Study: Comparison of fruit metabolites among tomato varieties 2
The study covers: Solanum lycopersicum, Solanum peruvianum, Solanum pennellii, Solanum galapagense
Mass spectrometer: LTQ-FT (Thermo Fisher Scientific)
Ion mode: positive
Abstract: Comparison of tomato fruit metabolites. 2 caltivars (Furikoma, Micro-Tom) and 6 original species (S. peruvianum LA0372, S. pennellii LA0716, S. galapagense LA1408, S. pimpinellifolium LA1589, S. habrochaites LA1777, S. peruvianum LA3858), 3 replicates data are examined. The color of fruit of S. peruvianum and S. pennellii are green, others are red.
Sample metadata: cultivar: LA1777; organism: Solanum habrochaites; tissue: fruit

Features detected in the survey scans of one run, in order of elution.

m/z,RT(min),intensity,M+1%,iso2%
810.935,30.69,1.5e4,-,-
541.616,30.75,8.5e3,-,-
269.810,30.78,9.9e3,-,-
237.187,30.78,8.2e3,-,-
359.746,30.81,1.3e4,-,-
1495.784,30.81,1.1e4,-,-
1120.728,30.81,1.1e4,-,-
810.876,30.84,1.3e4,-,-
236.184,30.87,5.7e4,-,-
609.240,30.87,6.4e3,-,-
376.049,30.87,5.2e3,-,-
391.284,30.90,5.5e3,-,-
1118.683,30.90,5.2e3,-,-
811.436,30.93,7.3e3,-,-
198.185,30.96,1.5e4,-,-
290.175,30.96,1.5e4,-,-
552.329,31.03,3.3e4,-,-
239.212,31.03,1.5e4,-,-
1123.641,31.03,8.1e3,-,-
540.939,31.09,1.3e4,-,-
380.041,31.09,8.6e3,-,-
142.097,31.12,5.8e4,-,-
379.043,31.12,8.2e3,-,-
502.436,31.15,8.3e4,31,-
274.180,31.15,2.0e4,-,-
377.037,31.21,1.2e4,-,-
539.627,31.21,1.1e4,-,-
379.038,31.24,7.5e4,-,-
142.098,31.28,5.4e4,-,-
249.206,31.28,2.7e4,-,-
143.118,31.28,1.5e4,-,-
810.372,31.28,1.5e4,-,-
541.616,31.28,1.1e4,-,-
1120.727,31.28,8.1e3,-,-
1101.661,31.31,9.2e3,-,-
239.212,31.38,1.5e4,-,-
810.447,31.38,8.5e3,60,-
308.001,31.42,2.0e4,-,-
625.276,31.42,7.8e3,-,-
266.233,31.45,3.6e4,-,-
249.206,31.45,2.6e4,-,-
541.274,31.45,7.0e3,-,-
324.207,31.48,9.7e3,-,-
810.900,31.50,3.6e4,-,-
239.212,31.50,1.5e4,-,-
541.281,31.59,2.9e4,-,-
207.159,31.65,9.3e3,-,-
380.028,31.69,2.5e4,-,-
469.347,31.69,1.0e4,-,-
249.206,31.72,2.7e4,-,-
539.622,31.72,1.3e4,-,-
812.419,31.72,8.8e3,-,-
198.185,31.76,1.2e4,-,-
758.552,31.76,8.9e3,-,-
1123.641,31.76,6.1e3,77,-
142.097,31.83,5.2e4,-,-
610.211,31.83,1.1e4,-,-
380.041,31.83,9.1e3,-,-
378.038,31.87,4.0e4,-,-
381.035,31.90,2.3e4,-,-
379.038,31.94,8.0e4,-,-
274.178,31.94,1.4e4,-,-
810.875,31.94,9.7e3,-,-
819.413,31.94,9.2e3,-,-
143.118,31.97,1.2e4,-,-
811.937,31.97,5.3e3,-,-
274.180,32.00,4.2e4,-,-
233.154,32.00,3.2e4,-,-
309.998,32.00,1.9e4,-,-
540.955,32.00,5.8e3,-,-
377.041,32.03,7.1e4,-,-
352.251,32.03,1.9e4,-,-
143.118,32.03,1.4e4,-,-
142.098,32.07,5.1e4,-,-
224.186,32.07,1.5e4,-,-
198.185,32.07,1.2e4,-,-
249.206,32.10,2.9e4,-,-
540.620,32.10,6.4e3,-,-
308.201,32.20,2.9e4,-,-
541.281,32.23,3.5e4,-,-
345.227,32.23,1.6e4,-,-
269.810,32.23,1.1e4,-,-
610.302,32.23,8.5e3,-,-
609.240,32.23,7.9e3,-,-
381.035,32.27,2.7e4,-,-
224.186,32.27,1.6e4,-,-
609.310,32.27,5.9e3,-,-
1120.728,32.30,1.0e4,-,-
730.538,32.30,6.3e3,-,-
835.514,32.30,5.6e3,-,-
142.097,32.34,3.7e4,-,-
249.206,32.34,2.6e4,-,-
493.207,32.34,1.6e4,-,-
545.944,32.34,1.0e4,-,-
324.217,32.37,1.7e4,-,-
610.212,32.41,8.8e3,-,-
539.623,32.44,1.3e4,-,-
612.208,32.44,8.4e3,-,-
308.001,32.48,1.8e4,-,-
271.188,32.48,8.5e3,-,-
359.749,32.51,1.3e4,-,-
810.374,32.51,1.2e4,-,-
233.154,32.51,7.9e3,-,-
377.041,32.55,8.1e4,8,99
607.265,32.55,1.6e4,-,-
1139.615,32.55,5.2e3,-,-
143.118,32.58,1.5e4,-,-
812.418,32.58,1.0e4,-,-
1118.687,32.58,9.6e3,-,-
1123.641,32.58,9.1e3,-,-
142.098,32.62,4.7e4,-,-
249.206,32.62,2.6e4,-,-
235.182,32.65,4.1e4,-,-
378.040,32.65,3.6e4,-,-
309.998,32.65,1.9e4,-,-
539.617,32.72,1.2e4,-,-
267.236,32.72,6.8e3,-,-
380.042,32.76,5.4e3,-,-
382.029,32.79,1.8e4,-,-
239.212,32.79,1.6e4,-,-
207.159,32.79,1.4e4,-,-
236.184,32.82,7.1e4,-,-
308.001,32.82,2.0e4,-,-
274.180,32.88,7.4e4,-,-
469.346,32.88,8.4e3,-,-
251.164,32.91,4.9e4,-,-
187.148,32.91,2.0e4,-,-
843.438,32.91,1.6e4,-,-
810.371,32.91,1.2e4,-,-
236.182,32.91,1.0e4,-,-
274.176,32.91,7.8e3,-,-
625.276,32.91,6.1e3,-,-
235.182,32.94,3.8e4,-,-
757.556,32.94,1.0e4,-,-
811.901,32.94,8.3e3,-,-
377.041,32.97,8.0e4,-,-
236.184,33.00,7.2e4,-,-
540.937,33.00,1.3e4,-,-
391.284,33.00,9.2e3,-,-
1124.644,33.00,8.3e3,-,-
142.098,33.03,4.6e4,-,-
228.196,33.06,7.3e4,-,-
235.183,33.09,3.7e4,14,17
1495.766,33.09,1.1e4,-,-
760.586,33.09,8.2e3,-,-
1139.612,33.12,7.7e3,-,-
609.311,33.12,6.8e3,-,-
142.098,33.12,5.5e3,-,-
541.281,33.16,2.8e4,-,-
470.357,33.16,1.3e4,-,-
283.191,33.19,1.1e4,-,-
1123.640,33.19,8.0e3,-,-
758.554,33.22,9.5e3,-,-
381.036,33.26,2.9e4,-,-
236.184,33.29,7.6e4,-,-
469.354,33.29,4.5e4,-,-
309.998,33.29,2.2e4,-,-
382.029,33.29,2.0e4,-,-
380.042,33.29,8.5e3,-,-
539.624,33.32,1.5e4,-,-
546.278,33.32,1.3e4,-,-
143.118,33.32,1.1e4,-,-
236.186,33.32,8.6e3,-,-
376.049,33.32,6.6e3,-,-
359.751,33.36,1.2e4,-,-
730.538,33.36,6.5e3,-,-
759.556,33.36,5.2e3,-,-
541.281,33.39,2.9e4,-,-
380.036,33.39,1.4e4,-,-
835.514,33.39,6.7e3,-,-
249.206,33.46,3.8e4,-,-
541.614,33.46,7.5e3,-,-
811.401,33.50,1.5e4,-,-
610.303,33.50,9.0e3,-,-
379.038,33.53,7.9e4,10,30
249.206,33.57,5.4e4,-,-
756.554,33.57,1.8e4,-,-
249.149,33.60,2.2e4,-,-
540.939,33.60,1.4e4,-,-
469.348,33.60,9.9e3,-,-
612.209,33.60,9.3e3,-,-
379.038,33.67,8.4e4,10,-
540.604,33.70,2.3e4,-,-
539.614,33.70,1.3e4,-,-
1102.664,33.70,8.6e3,-,-
810.433,33.74,1.6e4,-,-
810.949,33.74,5.1e3,-,-
142.098,33.77,4.1e4,-,-
818.413,33.80,1.6e4,-,-
1118.688,33.80,7.4e3,-,-
311.995,33.80,7.3e3,-,-
1119.726,33.84,3.0e4,32,-
381.036,33.87,3.2e4,-,-
493.207,33.87,1.6e4,-,-
810.379,33.87,1.5e4,-,-
359.751,33.87,1.2e4,-,-
224.185,33.87,1.1e4,-,-
609.240,33.87,8.5e3,-,-
382.029,33.91,1.7e4,-,-
1125.685,33.91,1.1e4,-,-
